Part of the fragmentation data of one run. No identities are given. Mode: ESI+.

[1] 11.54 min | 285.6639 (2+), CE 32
50.8155[22]
55.0550[22]
55.9349[27]
57.0708[19]
69.0705[30]
72.1694[20]
76.0397[31]
84.9596[100]
85.0290[31]
95.0854[24]
99.0441[26]
100.9431[22]
130.0870[67]
144.1042[30]
162.1134[65]
234.1517[30]
238.8706[52]
254.0712[37]
256.8834[34]
257.1072[73]
257.8840[32]
268.9739[22]
271.1261[46]
271.8887[51]
272.0818[90]
285.6651[44]
289.1247[52]

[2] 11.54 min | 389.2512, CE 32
75.0395[4]
80.0147[5]
233.9819[5]
301.1086[6]
319.1231[19]
357.2039[54]
371.1511[32]
389.2466[100]

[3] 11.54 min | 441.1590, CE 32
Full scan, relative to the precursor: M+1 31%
123.0423[27]
271.2487[29]
397.1706[100]

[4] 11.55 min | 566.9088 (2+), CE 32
100.2302[19]
203.8799[28]
303.8129[24]
331.7990[25]
368.7229[26]
419.8535[54]
449.8963[41]
467.9134[100]
468.9065[22]
606.8191[46]
607.8390[22]
691.2418[22]

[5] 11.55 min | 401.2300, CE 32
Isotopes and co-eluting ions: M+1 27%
383.2229[2]
401.2303[100]

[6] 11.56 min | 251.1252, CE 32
58.0508[12]
58.9430[16]
80.9477[17]
84.9600[21]
95.0866[14]
98.9843[27]
99.0800[15]
106.0954[13]
139.0746[15]
161.0115[48]
173.0109[76]
183.2068[14]
188.9699[71]
191.0184[15]
192.9630[15]
206.9797[100]
218.9805[57]
219.0193[20]
219.0566[17]
219.1337[14]
220.9422[12]
236.9894[69]

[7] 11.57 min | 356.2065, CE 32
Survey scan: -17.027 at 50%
80.9482[40]
86.0962[100]
302.7913[51]

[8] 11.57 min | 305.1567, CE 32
51.9401[7]
67.9348[9]
84.9374[6]
84.9592[4]
109.0833[3]
184.8584[3]
201.8654[12]
202.8731[24]
203.8800[8]
208.8829[4]
216.8872[3]
218.8686[44]
219.8729[11]
220.8840[43]
221.8824[5]
230.8674[6]
234.8979[7]
242.9037[4]
276.8522[7]
290.9582[8]
305.1571[100]

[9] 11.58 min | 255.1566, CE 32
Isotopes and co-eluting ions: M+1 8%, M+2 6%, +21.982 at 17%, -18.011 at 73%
80.9476[16]
84.9594[63]
109.1024[8]
139.0733[33]
171.1181[8]
177.0607[7]
196.9211[25]
198.9298[9]
212.9465[12]
213.0101[18]
214.9285[11]
222.9953[19]
223.1310[100]
225.0438[14]
227.0238[24]
237.1434[53]
240.9377[35]
241.0379[26]
241.9491[10]

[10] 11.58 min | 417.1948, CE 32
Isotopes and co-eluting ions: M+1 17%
56.9651[2]
193.0535[2]
211.0651[2]
267.1307[1]
287.0946[2]
329.1404[3]
347.1515[2]
357.1393[7]
375.1431[2]
381.1747[6]
385.1995[2]
399.1846[69]
417.1969[100]

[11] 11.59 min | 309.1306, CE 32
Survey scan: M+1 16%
72.9369[2]
80.9471[1]
84.9375[1]
84.9589[1]
130.0374[1]
172.8620[1]
190.8724[2]
206.8690[1]
208.8834[3]
209.8910[1]
218.8698[1]
224.8780[1]
236.8797[1]
262.8875[2]
291.2087[1]
294.9572[1]
309.1302[100]

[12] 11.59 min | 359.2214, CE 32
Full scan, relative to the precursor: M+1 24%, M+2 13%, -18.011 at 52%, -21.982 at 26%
64.0266[8]
81.0698[14]
99.0812[13]
107.0859[10]
109.0666[8]
117.0696[10]
131.0868[13]
135.0808[10]
143.0866[14]
145.0646[14]
159.0807[10]
159.1179[12]
161.0963[11]
171.0809[17]
185.0961[11]
199.1107[11]
225.1267[10]
229.1222[11]
243.1376[10]
305.1941[11]
323.1997[40]
341.2120[85]
359.2251[100]

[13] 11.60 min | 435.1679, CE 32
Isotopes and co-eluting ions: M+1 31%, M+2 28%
107.0721[14]
162.1279[28]
189.0078[21]
207.1253[22]
223.0256[13]
288.1972[22]
321.1176[16]
334.2010[43]
335.1178[13]
335.2065[15]
389.1700[18]
403.2093[16]
417.1557[100]

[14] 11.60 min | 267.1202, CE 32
80.9482[46]
84.9598[100]
235.1323[43]
252.9025[44]

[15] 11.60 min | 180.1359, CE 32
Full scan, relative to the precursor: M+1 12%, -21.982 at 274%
69.9341[3]
70.9419[3]
84.9598[100]
87.9446[3]
88.9524[7]
100.9522[8]
102.9695[14]
105.9552[3]
116.9861[14]
117.9558[3]
120.9799[3]
127.9565[2]
134.9967[8]
145.9675[5]
149.0245[5]
163.0398[3]
180.1371[29]

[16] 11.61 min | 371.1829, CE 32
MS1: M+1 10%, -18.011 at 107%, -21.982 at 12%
113.0598[2]
218.8648[1]
304.9444[1]
322.9524[1]
340.4104[1]
353.1702[7]
371.1797[100]

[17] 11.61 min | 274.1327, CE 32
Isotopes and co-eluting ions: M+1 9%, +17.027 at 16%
70.9803[3]
84.9597[67]
102.9702[4]
145.9659[2]
163.9767[2]
182.9418[7]
183.9133[9]
185.1547[5]
201.9205[2]
203.8746[3]
219.8667[2]
221.8858[5]
227.9747[7]
242.1062[42]
242.1604[3]
245.9874[2]
260.0518[2]
260.1170[100]
260.1811[3]
274.1301[5]

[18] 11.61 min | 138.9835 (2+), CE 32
58.5141[100]
62.4764[94]
144.5016[94]

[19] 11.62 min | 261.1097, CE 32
84.9600[64]
123.0798[26]
135.0132[89]
153.0237[50]
168.9248[43]
169.9246[52]
173.0501[43]
186.9306[52]
201.0438[58]
203.9393[40]
204.9410[40]
214.9613[100]
217.0997[33]
219.0158[34]
220.8816[44]
229.0775[39]
232.9746[41]
247.0505[67]

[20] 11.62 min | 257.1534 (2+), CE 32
55.0545[19]
60.0812[23]
67.0544[16]
69.0701[24]
81.0701[32]
84.9599[13]
85.0285[100]
88.0394[36]
95.0857[30]
105.0706[15]
107.0492[18]
109.1013[15]
133.0652[13]
144.1018[16]
147.5889[45]
154.5968[47]
161.6050[29]
162.1124[83]
168.6124[38]
175.6213[15]
224.9150[14]
242.9300[49]
257.1550[32]
270.1720[12]
282.1724[14]
296.1853[17]
392.2803[12]
426.2668[22]

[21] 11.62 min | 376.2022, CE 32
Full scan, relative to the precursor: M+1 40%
156.0165[53]
315.1860[58]
344.1809[100]
358.2080[87]

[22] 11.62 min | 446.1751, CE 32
81.0702[74]
99.0804[48]
165.0493[31]
428.2189[100]

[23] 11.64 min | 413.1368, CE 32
91.0541[2]
142.9387[100]
142.9647[3]
171.0073[3]
189.0171[4]
301.1418[15]
302.8214[2]
395.2219[3]
413.1424[4]

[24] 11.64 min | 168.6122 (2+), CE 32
59.9408[3]
60.9381[7]
72.9375[4]
75.9355[10]
76.9331[16]
77.9410[7]
89.9398[5]
90.9486[31]
91.9667[9]
93.9356[30]
94.9435[8]
102.9479[10]
104.9482[7]
104.9636[5]
106.9435[83]
107.9507[3]
107.9668[3]
108.9593[100]
118.9554[10]
119.9505[3]
121.9413[4]
122.9385[12]
124.9545[4]
134.9383[10]
135.9575[5]
136.9541[17]
140.9496[4]
154.9651[12]

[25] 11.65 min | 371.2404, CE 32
73.0466[23]
80.9484[23]
100.9407[25]
142.9392[55]
202.8730[32]
304.9487[27]
353.1722[100]

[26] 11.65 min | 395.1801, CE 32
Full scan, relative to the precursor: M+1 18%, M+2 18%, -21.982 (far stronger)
213.9758[20]
219.0977[31]
377.1670[100]

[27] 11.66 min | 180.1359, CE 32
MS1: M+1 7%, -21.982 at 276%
69.9337[2]
70.9417[2]
84.9598[100]
87.9447[4]
88.9521[5]
100.9523[7]
102.9691[9]
103.9372[2]
116.9863[15]
117.9541[2]
127.9560[4]
134.9960[4]
145.9663[4]
149.0228[4]
163.9775[3]
180.1370[5]

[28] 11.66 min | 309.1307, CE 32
72.9371[26]
80.9479[15]
84.0086[11]
84.9602[15]
91.0519[11]
190.8740[64]
202.8771[14]
206.8702[21]
207.8760[19]
208.8836[100]
209.8869[12]
218.8682[32]
224.8795[23]
236.8771[32]
262.8899[64]
263.8908[11]
309.1320[71]

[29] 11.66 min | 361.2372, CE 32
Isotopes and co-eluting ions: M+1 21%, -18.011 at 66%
81.0703[23]
91.0546[21]
93.0702[17]
95.0857[23]
107.0496[17]
107.0863[17]
117.0702[14]
119.0862[24]
131.0864[21]
133.0656[19]
133.1025[17]
137.0970[23]
143.0863[17]
145.0651[16]
145.1021[17]
169.1011[17]
171.0818[14]
171.1185[16]
173.0967[15]
185.1332[16]
213.1277[41]
227.1421[19]
231.1382[29]
245.1549[16]
297.2209[15]
307.2081[26]
325.2168[95]
343.2274[100]

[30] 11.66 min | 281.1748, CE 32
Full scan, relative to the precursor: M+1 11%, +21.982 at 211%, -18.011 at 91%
71.0856[9]
91.0558[5]
93.0696[8]
99.0803[12]
105.0696[12]
119.0850[8]
121.0646[19]
133.0647[5]
135.0803[4]
147.0802[19]
151.0753[4]
161.0956[7]
161.1296[4]
165.0908[8]
175.1484[7]
180.8879[5]
203.1442[10]
208.8838[8]
217.1584[16]
221.1535[4]
226.8905[4]
235.1697[28]
236.8752[4]
245.1532[92]
252.8828[4]
263.1647[100]
263.2282[7]
281.1782[56]

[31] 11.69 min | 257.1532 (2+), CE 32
69.0700[7]
80.9483[12]
84.9600[25]
85.0290[11]
88.0408[6]
143.0859[7]
162.1130[9]
168.6121[9]
168.9301[8]
182.9099[10]
196.9259[7]
197.9205[9]
198.9032[10]
210.9514[13]
216.9131[11]
220.4426[9]
224.9208[21]
227.4523[15]
229.0059[8]
234.4600[10]
239.1438[8]
242.9286[100]
243.0135[10]
243.0948[9]
243.3775[7]
243.9341[11]
260.9418[14]
282.1718[7]

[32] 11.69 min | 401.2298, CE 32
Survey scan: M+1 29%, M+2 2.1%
383.2166[2]
401.2297[100]

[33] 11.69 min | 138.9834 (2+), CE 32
55.4014[84]
60.4766[83]
63.4889[81]
66.5099[77]
72.5916[100]
74.3421[77]
80.1263[90]
94.8535[77]
96.9298[76]
97.0595[82]
100.7388[86]
103.0020[77]
108.8896[74]
111.8605[81]
120.3656[84]
132.3439[91]
152.0288[83]
158.2088[80]
160.5071[78]
164.0225[82]
167.8503[81]
182.9580[76]
201.1272[77]
216.9394[89]
220.7867[79]
228.2104[77]
256.8826[96]
267.5163[87]

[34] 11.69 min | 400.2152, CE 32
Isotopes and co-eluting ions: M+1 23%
55.0549[34]
79.0555[31]
81.0699[42]
91.0545[53]
122.0280[100]
131.0864[57]
133.1003[36]
147.1175[47]
187.1485[100]
218.8145[33]
227.7552[34]
229.1613[56]
382.2077[42]

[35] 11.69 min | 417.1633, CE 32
56.9650[4]
81.0698[2]
153.0223[2]
193.0538[8]
199.0649[2]
207.0687[7]
211.0641[11]
213.0807[4]
225.0791[14]
249.0791[3]
253.0751[2]
274.0889[3]
275.0950[38]
293.1061[34]
301.1129[3]
319.1234[4]
355.1566[9]
363.1636[2]
373.1718[2]
381.1733[17]
385.2008[3]
399.1844[100]

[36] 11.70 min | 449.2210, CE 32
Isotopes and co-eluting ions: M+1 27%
51.9399[9]
231.2098[10]
275.0967[13]
349.2178[19]
395.2182[24]
399.1859[40]
417.1953[100]
431.2074[19]

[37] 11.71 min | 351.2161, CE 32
81.0710[11]
100.9427[10]
184.8127[10]
185.0968[9]
202.8721[44]
218.8686[56]
220.8848[39]
258.8628[10]
297.1872[19]
304.9402[33]
315.1938[49]
322.9471[39]
333.2037[44]
336.9280[16]
338.0455[9]
351.2199[100]

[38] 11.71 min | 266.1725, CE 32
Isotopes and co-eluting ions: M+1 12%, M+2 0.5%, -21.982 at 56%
219.8985[1]
266.1725[100]

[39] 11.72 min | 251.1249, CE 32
80.9480[21]
84.9591[23]
94.8876[12]
98.9843[25]
99.0800[21]
139.0738[16]
161.0105[42]
173.0111[65]
188.9712[60]
206.9801[100]
209.9289[15]
218.9787[34]
219.0180[19]
219.0563[23]
236.9906[63]

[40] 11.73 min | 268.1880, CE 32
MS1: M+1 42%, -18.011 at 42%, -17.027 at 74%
50.9989[53]
84.9598[100]
222.8985[78]
236.1638[64]

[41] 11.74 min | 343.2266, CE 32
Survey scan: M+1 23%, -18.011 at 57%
79.0543[10]
81.0702[21]
91.0543[11]
93.0699[11]
95.0853[14]
99.0804[12]
105.0702[13]
107.0854[11]
119.0860[13]
129.0702[12]
131.0854[13]
133.0648[11]
137.0955[19]
143.0862[13]
145.1015[11]
171.0808[13]
171.1176[11]
173.0971[13]
195.1169[11]
201.1285[11]
213.1270[38]
227.1439[16]
231.1364[19]
297.8743[12]
307.2032[19]
315.8853[13]
325.2164[71]
343.2300[100]

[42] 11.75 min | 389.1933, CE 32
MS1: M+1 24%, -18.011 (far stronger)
244.1105[8]
248.7867[6]
319.1180[17]
357.1188[8]
357.2036[100]
371.1504[40]

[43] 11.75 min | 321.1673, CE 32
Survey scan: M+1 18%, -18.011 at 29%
84.9606[15]
172.0158[8]
201.1498[11]
204.8781[15]
228.9516[11]
240.1995[9]
306.9473[18]
321.1637[100]

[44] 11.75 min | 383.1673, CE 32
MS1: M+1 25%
80.9476[6]
121.0621[10]
137.0576[14]
179.0649[7]
182.0499[47]
183.0530[35]
194.0486[12]
195.0502[16]
250.1124[43]
251.1141[100]
383.1637[97]

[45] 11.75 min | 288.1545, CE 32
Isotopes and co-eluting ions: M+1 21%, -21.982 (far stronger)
84.9595[35]
99.0441[32]
100.1122[10]
106.0866[13]
196.9536[12]
199.1711[11]
227.8850[13]
241.9945[13]
288.1524[100]

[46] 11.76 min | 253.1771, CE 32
84.9597[55]
98.9839[10]
102.1228[7]
163.0047[10]
175.0061[14]
206.9237[8]
211.1478[7]
221.0115[10]
221.1516[100]
238.9460[25]
253.1798[71]

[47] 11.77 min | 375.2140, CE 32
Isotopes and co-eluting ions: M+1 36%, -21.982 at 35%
357.2025[3]
375.2143[100]

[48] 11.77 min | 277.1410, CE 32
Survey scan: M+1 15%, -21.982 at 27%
72.9365[4]
84.9372[1]
84.9591[4]
90.9470[1]
190.8712[4]
191.8784[2]
201.0411[1]
206.8669[2]
207.8749[2]
208.8831[7]
209.8879[2]
218.8667[2]
222.8878[1]
224.8766[2]
234.9303[1]
235.1669[3]
236.8759[3]
244.9191[1]
248.8501[1]
248.9245[1]
262.9239[4]
262.9849[2]
277.1375[100]

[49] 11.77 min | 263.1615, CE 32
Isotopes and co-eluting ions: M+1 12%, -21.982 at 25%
84.9599[13]
100.9299[2]
120.0825[1]
174.8991[11]
190.8736[2]
191.8818[2]
192.9117[6]
206.8660[2]
208.8849[7]
220.9050[3]
230.8907[2]
248.9035[10]
248.9687[4]
263.1629[100]

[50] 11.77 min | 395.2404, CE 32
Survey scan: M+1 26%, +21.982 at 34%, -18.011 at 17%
209.1156[100]
315.2214[53]
391.7824[58]

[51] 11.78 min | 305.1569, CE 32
51.9400[3]
67.9346[10]
84.9588[4]
102.9472[3]
152.8957[3]
184.8627[3]
201.8661[13]
202.8735[27]
203.8790[7]
215.8858[4]
216.8884[5]
218.8688[44]
219.8742[15]
220.8840[42]
221.8864[4]
230.8698[5]
234.9005[7]
236.8534[2]
242.9056[6]
246.8983[3]
276.8538[5]
290.9599[10]
305.1584[100]

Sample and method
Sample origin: Homo sapiens
Acquired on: Thermo Q Exactive HF-X Orbitrap
Preparation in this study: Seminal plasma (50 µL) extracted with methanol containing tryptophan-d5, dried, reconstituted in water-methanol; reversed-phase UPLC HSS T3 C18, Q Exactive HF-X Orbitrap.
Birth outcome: Not-live birth
Material: seminal plasma
Clinical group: normal semen quality
Sample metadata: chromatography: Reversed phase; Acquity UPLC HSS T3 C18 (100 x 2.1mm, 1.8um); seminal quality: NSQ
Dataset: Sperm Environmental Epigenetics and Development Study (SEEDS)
